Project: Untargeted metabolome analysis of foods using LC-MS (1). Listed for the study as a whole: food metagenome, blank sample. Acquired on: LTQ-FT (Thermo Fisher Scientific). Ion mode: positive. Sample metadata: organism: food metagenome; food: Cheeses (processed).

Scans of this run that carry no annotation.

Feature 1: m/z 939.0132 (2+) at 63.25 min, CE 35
strong (>30%): 1868.7537 889.6275 1152.7791
medium (5-30%): 908.5634 921.3007 1482.6078 1381.5360 1253.7152 1294.6866 583.4203

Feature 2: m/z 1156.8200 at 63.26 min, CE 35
strong (>30%): 1078.1381 1126.9265 1007.6489 1119.6316 565.1588
medium (5-30%): 1131.6547 908.8132 1128.3723 1112.8966 682.4355

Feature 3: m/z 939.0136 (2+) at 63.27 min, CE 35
strong (>30%): 1852.5282 908.6758 889.4796 1381.8064 1039.5879 969.5234 884.6268 1294.7401 682.5058 1152.5586

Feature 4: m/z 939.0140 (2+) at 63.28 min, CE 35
strong (>30%): 889.3918 890.0432 908.4621 1152.5400 1294.7487 969.5158 1482.6038
medium (5-30%): 1153.6152 1039.5181 1381.6492

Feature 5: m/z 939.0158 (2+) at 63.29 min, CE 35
strong (>30%): 889.9648 908.5458
medium (5-30%): 1483.8694 1839.6370 1295.8069 583.5660 1382.7809 742.5386 682.6312 1381.8103

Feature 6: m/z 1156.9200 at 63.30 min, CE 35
strong (>30%): 1138.3862 1054.8160 429.9616 1136.2594 1007.3989 727.3153
medium (5-30%): 1066.3650 932.7324 1096.6758 455.3718

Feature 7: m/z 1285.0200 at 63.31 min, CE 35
strong (>30%): 1257.9308 1260.4290 1263.0537 1245.7843 1258.9224 1087.3667
medium (5-30%): 1197.8052 1188.2576 898.5779 1156.2856

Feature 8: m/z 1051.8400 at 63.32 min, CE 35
strong (>30%): 1041.1869 1034.6681 938.8094
medium (5-30%): 1030.7843 1036.9106 987.0564 962.3116 958.5580 909.0557 295.1355

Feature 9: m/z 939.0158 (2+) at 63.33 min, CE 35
strong (>30%): 889.9726 1062.9771 840.6425 909.2049 881.0746 831.7443 1294.9548 1295.6920 1140.3628 1021.9966

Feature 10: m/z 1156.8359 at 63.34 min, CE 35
strong (>30%): 540.4778 1100.8590 1134.5085 960.8124 980.0137
medium (5-30%): 314.3779 798.6260 682.5764 1094.4482

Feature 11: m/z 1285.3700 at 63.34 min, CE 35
strong (>30%): 1255.6803 1259.4292 1143.8009 1232.3267 990.8557 782.5117 1266.9025 551.5717 1094.4172 847.8235

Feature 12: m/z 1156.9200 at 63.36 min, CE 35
strong (>30%): 946.5833 1007.7051 1138.9141 1122.7476 637.5355 682.4072 960.7603 847.2164 723.9052 529.4121

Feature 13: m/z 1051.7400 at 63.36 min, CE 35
strong (>30%): 1027.8848

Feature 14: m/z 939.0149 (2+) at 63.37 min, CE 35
strong (>30%): 890.1233 921.8899 583.5004 1483.9921 881.1060 909.5721 908.3647
medium (5-30%): 1382.7899 840.5416 1295.7258

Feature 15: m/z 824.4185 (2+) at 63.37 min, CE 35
strong (>30%): 913.3046 906.7400 806.5709 743.1028 735.6458 1647.7325 1158.2180 1052.6121
medium (5-30%): 905.3303 842.6110

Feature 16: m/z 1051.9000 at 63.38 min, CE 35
strong (>30%): 965.0696 981.2073 887.9280 923.1912 809.8287 520.9066 1034.9406
medium (5-30%): 971.1506 889.2565 757.9192

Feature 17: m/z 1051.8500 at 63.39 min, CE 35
strong (>30%): 980.5393 999.6722 807.4541
medium (5-30%): 1026.0258 1004.4497 350.0800 860.1384 672.5441 1015.4298 711.8580

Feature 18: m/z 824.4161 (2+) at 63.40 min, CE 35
strong (>30%): 842.2830 806.4807 743.2674 913.3928 1383.4916
medium (5-30%): 742.0049 596.4118 735.6642 1072.4336 886.3358

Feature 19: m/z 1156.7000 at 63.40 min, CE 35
strong (>30%): 852.0719 1007.6692 1068.2500 956.4872
medium (5-30%): 1107.4462 994.8324 1139.9434 583.5048 939.9709 1075.6575

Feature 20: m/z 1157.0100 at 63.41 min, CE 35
strong (>30%): 1007.7590 1116.0961 1087.8699 597.5349 1138.5413
medium (5-30%): 998.3098 972.2273 682.8419 618.1255 908.7173

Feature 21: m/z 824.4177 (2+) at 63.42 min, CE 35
strong (>30%): 806.6275 776.8574 842.3508 1157.2007 790.1881 735.5448 584.3619 805.9888 750.1004 777.7812

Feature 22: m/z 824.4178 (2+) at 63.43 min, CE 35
strong (>30%): 842.3953 806.4852 913.4632
medium (5-30%): 743.2642 596.3212 735.4493 741.8818 905.6006 1383.5853 940.8878

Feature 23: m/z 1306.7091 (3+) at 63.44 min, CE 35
strong (>30%): 1969.0587 1980.6193 1995.6677 1943.7917 1886.8351
medium (5-30%): 1937.9042 1900.4607 1892.7502 1883.7140 1937.1462

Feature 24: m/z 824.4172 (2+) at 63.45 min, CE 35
strong (>30%): 806.1243 842.4324 781.2531 1052.4409 564.0718 868.4946 1351.6534 905.7202
medium (5-30%): 913.4001 1369.7809

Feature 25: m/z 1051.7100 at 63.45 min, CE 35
strong (>30%): 962.8000 951.7878
medium (5-30%): 567.1212 920.0186 986.0471 938.1876 454.7008

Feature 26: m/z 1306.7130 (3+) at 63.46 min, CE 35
strong (>30%): 1963.8656 1942.1613 1990.1741 1900.8817 1917.6320 1910.4969
medium (5-30%): 1930.5948 1946.3851 1989.5568 1937.9232

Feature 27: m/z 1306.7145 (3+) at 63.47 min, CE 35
strong (>30%): 1998.3464 1975.5975
medium (5-30%): 1977.5397 1878.2468 1991.7883 1947.7018 1866.4291 1941.3450 1766.7745 1992.5959

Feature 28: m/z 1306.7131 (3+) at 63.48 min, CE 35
strong (>30%): 1949.7838 1965.0236 1981.9464 1995.7794 1946.3497
medium (5-30%): 1953.6248 1899.2623 1940.5466 1886.2657 1856.1052

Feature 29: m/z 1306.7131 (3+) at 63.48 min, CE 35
strong (>30%): 1991.9808 1959.3365
medium (5-30%): 1784.3461 1997.0428 1947.8538 1032.6382 1914.9686 1251.7483 1414.7074 1253.0115

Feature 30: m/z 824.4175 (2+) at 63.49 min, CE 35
strong (>30%): 806.5543 842.4234 1482.5936 741.1699 742.7027 743.3565 596.1905 1214.1238 1019.0530 1163.5658

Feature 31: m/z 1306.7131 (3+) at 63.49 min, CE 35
strong (>30%): 1953.3676 1990.9500 1999.2513 1993.8641 1986.0105
medium (5-30%): 1132.2976 1980.8285 1976.9301 1848.0170 1868.1615

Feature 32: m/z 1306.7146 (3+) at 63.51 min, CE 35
strong (>30%): 1984.5604 1996.8420 1900.6648 1981.4191 1890.4269
medium (5-30%): 1994.1083 1931.5042 1988.7855 1915.3934 1995.5653

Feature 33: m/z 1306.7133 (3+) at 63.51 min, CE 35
strong (>30%): 1977.1947 1960.8204
medium (5-30%): 1990.2649 1974.5953 1982.1302 1998.3624 1843.4296
weak (<5%): 1764.1263 1991.7214 1992.9387

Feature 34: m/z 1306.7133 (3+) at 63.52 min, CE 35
strong (>30%): 1980.8383 1998.5959 1922.0867 1938.2013 1984.2186
medium (5-30%): 1878.2239 1905.6581 1979.2136 1978.3717 1992.0609

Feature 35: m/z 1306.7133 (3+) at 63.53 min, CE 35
strong (>30%): 1032.6963 1915.1656 1444.3553 1251.6324 1970.0531 1252.7268 1998.5741 1335.0117 1945.3763 1635.7080

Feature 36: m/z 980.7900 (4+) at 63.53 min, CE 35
strong (>30%): 1915.5343 1972.9449 1970.0231 1032.5396
medium (5-30%): 1992.5553 1414.3458 1885.2704 818.5844 708.1035 737.0441

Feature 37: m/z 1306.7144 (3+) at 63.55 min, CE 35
strong (>30%): 1914.5316 1980.1672 1976.6472
medium (5-30%): 1957.2758 1443.9275 1971.4965 1142.5616 1252.8398 1959.6803 1996.6085

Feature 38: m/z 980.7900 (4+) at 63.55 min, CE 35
strong (>30%): 1989.5123 1900.0951 1928.6495 1939.8649 1941.6637 1973.8855 1927.4440 1886.2810 1960.0353
medium (5-30%): 1984.4474

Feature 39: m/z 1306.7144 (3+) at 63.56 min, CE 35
strong (>30%): 1998.2809 1444.7535 1980.9672 1444.0010 1976.2296 1893.9249 1251.7997 1896.7794 1033.7168 1950.0251

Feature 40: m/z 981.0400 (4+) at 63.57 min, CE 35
strong (>30%): 1032.6064 1993.6989 1952.3292 963.0601 737.1041 707.9670 1414.7672 1964.5673
medium (5-30%): 818.5320 626.2722

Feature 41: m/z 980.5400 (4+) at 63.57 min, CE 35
strong (>30%): 1934.9491 1987.9949
medium (5-30%): 1992.9822 1998.6222 1991.7639 1967.0370
weak (<5%): 1977.8011 1962.5775 1975.2225 1032.6196

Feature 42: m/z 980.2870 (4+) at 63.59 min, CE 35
strong (>30%): 1968.2278 1988.9578 1976.5422 1975.8065 1032.6194
medium (5-30%): 1882.4744 962.9189 1960.8568 1981.2844 1142.0159

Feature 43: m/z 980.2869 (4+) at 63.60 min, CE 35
strong (>30%): 1977.7428 1995.6165 1989.7249
medium (5-30%): 1983.3494 1976.0035 1960.5291 1959.8982 1938.5824 1032.5283 736.9182

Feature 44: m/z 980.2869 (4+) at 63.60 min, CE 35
strong (>30%): 1032.6128 1979.4669 1982.2030 737.1431 1252.6687 1926.6062 962.9910 1977.5032 1962.6448 626.4402

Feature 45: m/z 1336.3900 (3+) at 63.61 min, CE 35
strong (>30%): 1958.1073 1966.0134 1975.1825 1909.5875 1948.9241 1989.7517
medium (5-30%): 1996.3446 1974.0471 1947.5750 1259.0620

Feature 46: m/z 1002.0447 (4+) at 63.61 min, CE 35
strong (>30%): 1964.0367 1913.7086 1999.1158 1983.6764 1989.8508 1949.5658 1969.7726 1981.9261 1897.6630 1935.6473

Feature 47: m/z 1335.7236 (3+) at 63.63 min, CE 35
strong (>30%): 1991.8292 1958.9871 1978.9266 1975.1923 1977.1246 1970.9183
medium (5-30%): 1840.2789 1935.8561 1032.7085 1985.0487

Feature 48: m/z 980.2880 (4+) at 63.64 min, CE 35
strong (>30%): 1032.6672 1991.3986 1887.7623 962.8882 1948.5475 737.0668 707.9346 1414.7445 1943.4509 1975.5837

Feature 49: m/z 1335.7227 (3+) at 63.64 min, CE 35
strong (>30%): 1971.0985 1994.4186 1896.0602
medium (5-30%): 1472.9330 1991.8016 1953.0833 1267.3256 1941.2545 1032.6282 1487.7509

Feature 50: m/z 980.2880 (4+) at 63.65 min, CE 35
strong (>30%): 1977.0399 1895.2692
medium (5-30%): 1971.2782 1983.4236 1954.3473 1987.3269 1943.4418 1970.6619 1931.0336 1901.8591

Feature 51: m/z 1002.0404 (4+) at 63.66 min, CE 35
strong (>30%): 1907.9540 1999.2950 1997.0287 1901.9396 1983.2732 1982.1785 1955.7579 1916.4200 1984.3934 1954.6467

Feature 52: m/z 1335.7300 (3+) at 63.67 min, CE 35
strong (>30%): 1956.8621 1925.0833 1959.4509 1915.6726 1851.6316 1982.9137 1989.6473 1943.4369 1996.8297 1853.7366

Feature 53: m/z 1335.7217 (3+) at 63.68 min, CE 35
strong (>30%): 1996.6256 1991.8300
medium (5-30%): 1032.6674 1472.7961 1967.7820 1033.7166 1443.7720 1925.2000 1635.7635 1971.4011

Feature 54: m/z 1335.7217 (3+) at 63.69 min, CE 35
strong (>30%): 1979.2272 1975.5051
medium (5-30%): 1893.5814 1952.2897 1320.7676 1988.0233 1934.8826 1946.6549 1960.4622 1801.5374

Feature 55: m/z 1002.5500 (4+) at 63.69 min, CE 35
strong (>30%): 1851.3458 1966.9711
medium (5-30%): 1964.8694 1988.8246 1998.3728 1975.7999 1950.2999 1910.6956 1813.1730 1974.0592

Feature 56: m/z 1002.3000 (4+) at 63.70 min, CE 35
strong (>30%): 1999.6746 1978.6630 1942.8137 1993.3600 1968.7902
medium (5-30%): 1960.3542 1997.6815 1930.4655 1995.4612 1948.0857

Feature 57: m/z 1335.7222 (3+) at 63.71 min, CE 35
strong (>30%): 1958.9840 1984.2584 1964.8827 1896.3114 1897.8220
medium (5-30%): 1981.2156 1906.2631 1937.1156 1944.9930 1930.6520

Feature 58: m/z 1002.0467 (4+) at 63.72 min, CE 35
strong (>30%): 1901.9227 1965.2415 1843.5281 1997.6464
medium (5-30%): 751.3128 1921.2429 1032.6279 1501.9946 1472.7003 965.6736

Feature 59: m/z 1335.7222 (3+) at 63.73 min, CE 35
strong (>30%): 1995.0304
medium (5-30%): 1996.5901 1992.1454 1998.9730 1984.5471 1918.5729 1947.6102 1318.2122 1985.9945 1971.4100

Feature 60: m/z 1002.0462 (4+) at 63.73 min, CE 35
strong (>30%): 1998.5178 1995.0833
medium (5-30%): 1999.5961 1997.8715 1992.1100 1980.0115 751.5745 1870.8259 1501.6141 669.8962

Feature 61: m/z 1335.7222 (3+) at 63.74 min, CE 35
strong (>30%): 1994.8524 1974.7771 1993.8375 1987.0222 1954.0389
medium (5-30%): 1984.5028 1488.0743 1988.9210 1943.7126 1970.1552

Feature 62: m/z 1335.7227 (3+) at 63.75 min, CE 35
strong (>30%): 1956.0128
medium (5-30%): 1991.1077 1992.6010 1941.7252 1997.6766 1919.8231 1871.0667 1994.6896 1965.7322 1998.7878

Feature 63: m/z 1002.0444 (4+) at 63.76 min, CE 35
strong (>30%): 1691.3948 1894.2543 1985.8793 1974.7712
medium (5-30%): 1968.3577 1976.4446 1961.5856 1889.8108 1969.9811 1975.8424

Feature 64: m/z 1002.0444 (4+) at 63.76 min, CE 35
strong (>30%): 1982.5305 1952.5779 1957.1179 1986.1088 1988.2147 1795.1237
medium (5-30%): 1907.8049 1932.6705 1991.7152 1033.8247

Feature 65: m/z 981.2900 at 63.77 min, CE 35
strong (>30%): 963.0342 818.8580 708.0134 626.4271
medium (5-30%): 737.0311 864.5801 737.7173 830.1927 933.6942 615.0178

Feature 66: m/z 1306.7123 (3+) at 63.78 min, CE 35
strong (>30%): 1996.0085
medium (5-30%): 1960.9054 1980.8914 1982.9838
weak (<5%): 1990.9269 1974.3956 1989.5795 1941.6808

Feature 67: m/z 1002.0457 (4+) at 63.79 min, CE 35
strong (>30%): 1966.2634 1980.3074
medium (5-30%): 1904.5958 1977.9124 1996.9076 1930.6975 1955.5149 1884.5841 1791.5509 1957.4762

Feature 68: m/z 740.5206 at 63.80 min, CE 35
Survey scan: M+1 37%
strong (>30%): 599.4868
weak (<5%): 337.2844 722.5734

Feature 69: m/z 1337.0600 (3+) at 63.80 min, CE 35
strong (>30%): 1974.7037
medium (5-30%): 1981.4069 1905.5553 1914.8596 1999.4265 1842.2589 1877.0624 1995.2273 1986.0797 1961.3522

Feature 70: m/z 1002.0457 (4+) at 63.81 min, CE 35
strong (>30%): 1963.1151 1899.1656
medium (5-30%): 1889.6490 1994.4415 1964.0087 1032.5543 1977.0242 1950.6361 1848.1600 1881.8542

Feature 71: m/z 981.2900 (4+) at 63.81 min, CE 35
strong (>30%): 1951.5653 1882.8610 1995.6658 1998.5350 1993.4669
medium (5-30%): 1960.1366 1929.9666 1913.6171 1979.6849 1977.6229

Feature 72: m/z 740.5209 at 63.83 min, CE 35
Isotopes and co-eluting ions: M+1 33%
strong (>30%): 599.5352

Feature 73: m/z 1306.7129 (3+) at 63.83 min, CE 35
strong (>30%): 1987.6688 1993.1298
medium (5-30%): 1945.8381 1971.7590 1979.3566 1846.9406 1970.3590 1913.4464 1953.2019 1951.7257

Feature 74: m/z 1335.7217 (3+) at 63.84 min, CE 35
strong (>30%): 1967.2321 1889.9664 1877.3508 1978.2673 1985.3640
medium (5-30%): 1965.7911 1991.8822 1959.9211 1983.7531 1952.7006

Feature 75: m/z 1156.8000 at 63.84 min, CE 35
strong (>30%): 1121.2369 682.6985 943.9314
medium (5-30%): 654.7112 1086.1743 908.3823 867.4762 583.2880 1007.3207 459.2291

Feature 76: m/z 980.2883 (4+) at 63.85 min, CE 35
strong (>30%): 1994.4667 1852.1935 1931.6781 1963.0328 1858.4309 1985.9286 1937.0754 1952.5328 1976.7053
medium (5-30%): 1856.0193

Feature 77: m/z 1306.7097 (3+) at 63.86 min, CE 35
strong (>30%): 1976.4149 1983.7916 1881.8655 1969.1560 1993.4061 1994.5984
medium (5-30%): 1985.6941 1935.1595 1964.9095 1912.1534

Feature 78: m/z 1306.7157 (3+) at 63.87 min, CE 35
strong (>30%): 1931.6833 1999.2444 1976.3718
medium (5-30%): 1952.2465 1919.6139 1929.7115 1885.4227
weak (<5%): 1962.0129 1960.5848 1998.1259

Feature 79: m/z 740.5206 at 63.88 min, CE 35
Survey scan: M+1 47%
strong (>30%): 599.5753
medium (5-30%): 548.1269
weak (<5%): 721.8878 560.0256

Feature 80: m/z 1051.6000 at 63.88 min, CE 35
strong (>30%): 789.9644 693.5992 1029.0273 995.7815 946.5942 880.0258 899.1235 743.5894
medium (5-30%): 654.5078 518.1801

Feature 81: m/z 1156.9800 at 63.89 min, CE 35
strong (>30%): 1138.8994 682.5060 922.4462 1046.8938 1007.7059 658.2865
medium (5-30%): 1132.4408 594.5262 1117.9690 1070.9412

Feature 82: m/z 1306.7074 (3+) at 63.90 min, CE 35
strong (>30%): 1995.1161 1959.1874
medium (5-30%): 1955.1746 1957.1433 1946.8370 1952.3038 1996.4935 1961.7767 1919.8083 1881.6927

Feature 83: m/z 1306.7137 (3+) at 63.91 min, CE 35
strong (>30%): 1998.4664 1938.3073 1941.2455 1904.6819 1942.4779
medium (5-30%): 1990.8680 1930.4584 1947.6409 1917.0775 1952.2616

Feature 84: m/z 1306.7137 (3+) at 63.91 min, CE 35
strong (>30%): 1931.2019 1997.8473 1943.8119 1948.2286 1936.3566
medium (5-30%): 1989.2623 1973.5309 1987.5363 1969.7013 1968.2687

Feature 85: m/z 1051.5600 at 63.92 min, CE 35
strong (>30%): 441.4894 649.0381 426.3817
medium (5-30%): 824.4547

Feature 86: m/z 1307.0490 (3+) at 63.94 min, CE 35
strong (>30%): 1936.5793 1874.7365 1983.2712 1961.4498 1893.6183 1954.3463
medium (5-30%): 1956.5422 1962.7028 1963.7976 1977.7760

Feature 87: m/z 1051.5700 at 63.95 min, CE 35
strong (>30%): 997.2227
medium (5-30%): 695.2162 978.1812
weak (<5%): 937.1636

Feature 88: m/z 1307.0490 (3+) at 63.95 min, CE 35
strong (>30%): 1979.9286 1904.8468 1949.7791 1969.2023 1976.5194 1983.3573 1957.1300
medium (5-30%): 1974.0671 1942.7102 1858.4597

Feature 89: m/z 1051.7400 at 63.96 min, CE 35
strong (>30%): 1025.0441 690.2006 1034.6450
medium (5-30%): 1033.7180 1026.6696 948.7792 952.4978 404.3708 1012.8877 854.6168

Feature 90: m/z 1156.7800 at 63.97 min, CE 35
strong (>30%): 1109.1122 682.5493 908.4679 1007.5266 838.4546 960.7172
medium (5-30%): 641.3470 1138.7666 921.6592

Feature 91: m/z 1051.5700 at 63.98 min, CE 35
strong (>30%): 1026.3511 948.6650 1036.3033 844.5881 875.0822 995.2640
medium (5-30%): 1015.5696 684.5443 595.3931 955.6777

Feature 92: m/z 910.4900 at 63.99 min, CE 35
strong (>30%): 895.2535 794.8550 763.7458 835.1039 882.6605 769.5556 717.0904 872.8139 393.2542 590.3506

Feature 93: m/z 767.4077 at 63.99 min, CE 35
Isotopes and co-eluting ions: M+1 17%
strong (>30%): 723.5012
medium (5-30%): 705.5561 695.6217 752.8769
weak (<5%): 625.4870 731.9394

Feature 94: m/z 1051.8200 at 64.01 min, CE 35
strong (>30%): 871.6646 778.5177 1034.0300 809.8217 685.0142 478.2333
medium (5-30%): 742.7903 1024.7610 423.6524

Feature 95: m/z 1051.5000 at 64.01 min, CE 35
strong (>30%): 953.8275 928.3134 1019.7708 1038.8446 778.3776
medium (5-30%): 986.0273 673.2036 937.2816 606.4559 888.0842

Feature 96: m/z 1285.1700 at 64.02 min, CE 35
strong (>30%): 1135.7153 1237.7749 1224.6414 1227.9651 1204.7920 1046.6193
medium (5-30%): 1122.2841 1260.3320 1152.0858 1248.0598

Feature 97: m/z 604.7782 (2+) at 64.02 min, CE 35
strong (>30%): 1043.2034 735.3503 403.0214 806.4151
medium (5-30%): 474.2317 649.5637 522.0701 578.4940 641.2728 375.0413

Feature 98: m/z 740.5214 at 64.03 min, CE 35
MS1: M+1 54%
strong (>30%): 600.5779
medium (5-30%): 599.7264 722.7474 704.9617 601.6396 654.2261 675.4809 626.5140 401.2542 677.5162

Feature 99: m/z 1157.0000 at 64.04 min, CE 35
strong (>30%): 1133.5232 682.2114 1098.8458 1127.5529 1009.5146
medium (5-30%): 836.0688 1007.5442 1088.9629 911.4626 497.8376

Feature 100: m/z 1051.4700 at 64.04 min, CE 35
strong (>30%): 985.3068 899.1050 965.1204
medium (5-30%): 1000.2100
